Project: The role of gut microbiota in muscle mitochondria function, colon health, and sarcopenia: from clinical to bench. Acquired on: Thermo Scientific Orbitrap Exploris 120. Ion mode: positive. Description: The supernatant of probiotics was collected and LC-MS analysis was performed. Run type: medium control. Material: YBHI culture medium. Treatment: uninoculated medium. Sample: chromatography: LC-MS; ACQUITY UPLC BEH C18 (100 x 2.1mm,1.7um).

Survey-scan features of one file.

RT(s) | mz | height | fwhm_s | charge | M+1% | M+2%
229 | 679.7 | 1.9e6 | 5 | 1 | 38 | -
229 | 145.0 | 1.7e6 | 5 | - | - | -
229 | 444.3 | 1.6e6 | 6 | - | - | -
229 | 547.3 | 1.3e6 | 5 | - | - | -
229 | 488.3 | 1.2e6 | 3 | - | - | -
229 | 542.2 | 7.9e5 | 4 | - | - | -
229 | 652.8 | 6.1e5 | 4 | - | - | -
229 | 1030.5 | 5.4e5 | 4 | - | - | -
229 | 284.2 | 5.1e5 | 7 | - | - | -
229 | 871.5 | 4.9e5 | 3 | - | - | -
229 | 1030.0 | 4.3e5 | 4 | - | - | -
229 | 412.2 | 3.9e5 | 4 | - | - | -
229 | 879.4 | 3.3e5 | 5 | - | - | -
229 | 653.2 | 3.3e5 | 30 | - | - | -
229 | 384.2 | 3.1e6 | 3 | - | - | -
229 | 507.2 | 2.3e6 | 3 | 1 | 27 | -
229 | 707.2 | 2.3e6 | 7 | 1 | 9 | -
229 | 302.2 | 1.3e6 | 3 | - | - | -
229 | 474.3 | 1.3e6 | 3 | - | - | -
229 | 163.1 | 1.2e6 | 5 | - | - | -
229 | 825.4 | 1.1e6 | 3 | 1 | 66 | -
229 | 443.7 | 1.0e6 | 5 | - | - | -
229 | 685.2 | 9.8e5 | 3 | - | - | -
229 | 729.3 | 9.6e5 | 3 | - | - | -
229 | 391.2 | 7.4e5 | 9 | - | - | -
229 | 860.9 | 4.7e5 | 3 | - | - | -
229 | 636.3 | 4.5e5 | 8 | - | - | -
229 | 618.8 | 2.3e5 | 6 | - | - | -
230 | 270.2 | 3.5e6 | 5 | - | - | -
230 | 435.2 | 3.0e6 | 3 | 1 | 42 | -
230 | 595.3 | 2.0e6 | 3 | - | - | -
230 | 342.1 | 1.4e6 | 7 | - | - | -
230 | 671.3 | 1.2e6 | 3 | - | - | -
230 | 600.2 | 1.2e6 | 3 | - | - | -
230 | 1056.6 | 1.1e6 | 3 | 1 | 49 | -
230 | 370.2 | 1.0e6 | 3 | - | - | -
230 | 780.5 | 9.9e5 | 7 | 1 | 44 | -
230 | 238.0 | 8.9e5 | 5 | - | - | -
230 | 551.3 | 6.6e5 | 4 | - | - | -
230 | 708.2 | 6.5e5 | 11 | - | - | -
